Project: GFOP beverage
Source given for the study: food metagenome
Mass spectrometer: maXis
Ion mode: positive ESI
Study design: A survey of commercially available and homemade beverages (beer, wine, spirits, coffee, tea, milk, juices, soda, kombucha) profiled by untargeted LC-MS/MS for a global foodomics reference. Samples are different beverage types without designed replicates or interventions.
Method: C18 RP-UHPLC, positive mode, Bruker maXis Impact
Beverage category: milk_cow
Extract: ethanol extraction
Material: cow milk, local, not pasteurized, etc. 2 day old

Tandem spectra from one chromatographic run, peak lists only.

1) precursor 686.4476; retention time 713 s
365.1052 19
510.8293 4
563.4611 7
603.4658 4
629.4783 4
670.7936 5
671.1094 7
683.4457 6
686.4484 100

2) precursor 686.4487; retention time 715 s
365.1084 15
510.8257 6
533.3328 5
539.3514 7
591.3664 7
629.4681 10
649.4239 7
671.1078 12
683.4449 5
684.4390 10
686.4483 100

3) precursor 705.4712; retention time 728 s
321.2444 7
365.1060 74
366.1091 14
452.2916 7
481.7925 8
587.4663 5
607.3940 7
641.5223 9
690.4643 10
703.4723 7
703.5529 60
703.6714 10
705.4626 100

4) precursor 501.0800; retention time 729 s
135.0063 4
267.0442 5
365.1058 100
366.1135 12
367.1167 5
499.4003 67

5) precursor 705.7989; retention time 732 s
117.0907 4
321.2415 13
365.1066 59
394.2509 4
447.3093 9
551.3262 5
615.4863 5
703.5503 100
703.6744 8
704.0795 6
705.7967 82

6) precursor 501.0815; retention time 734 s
158.9632 5
203.0595 4
365.1057 100
366.1059 10
367.1178 5
499.3102 6
499.3974 71

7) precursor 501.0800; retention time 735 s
365.0367 3
365.1068 100
366.1052 10
499.3518 5
499.4002 53

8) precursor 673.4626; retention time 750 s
90.9794 3
327.2551 6
349.2233 4
365.1079 4
383.3152 6
405.2929 3
495.4417 5
517.4229 7
605.4773 100
606.4809 36
607.4843 10

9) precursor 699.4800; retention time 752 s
365.0970 11
543.4340 6
631.4894 100
632.4941 60
633.4937 15

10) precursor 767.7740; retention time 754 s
99.0795 5
132.9880 4
175.1331 7
233.1755 5
365.1089 14
371.2337 4
380.2414 12
447.2929 8
474.3210 5
493.3293 4
496.3352 9
505.3407 4
554.3680 6
583.3940 7
605.4734 4
631.4922 22
632.5114 5
641.4420 4
642.4410 4
670.4631 5
679.4701 6
765.5354 6
765.8710 12
767.7783 100

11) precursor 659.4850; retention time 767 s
90.9787 7
591.4962 100
592.4149 4
592.4993 44
593.5012 12
657.4598 4

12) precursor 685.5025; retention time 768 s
90.9763 4
313.2744 4
617.5115 100
618.5135 35
619.5176 13

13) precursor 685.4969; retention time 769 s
90.9761 4
313.2687 4
617.4004 4
617.5128 100
618.5134 50
619.5189 11
620.4886 5

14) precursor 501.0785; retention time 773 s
365.1056 100
366.1103 22
367.1079 7
499.3980 63

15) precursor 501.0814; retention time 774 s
226.9467 4
365.1056 100
366.1089 13
499.3979 55
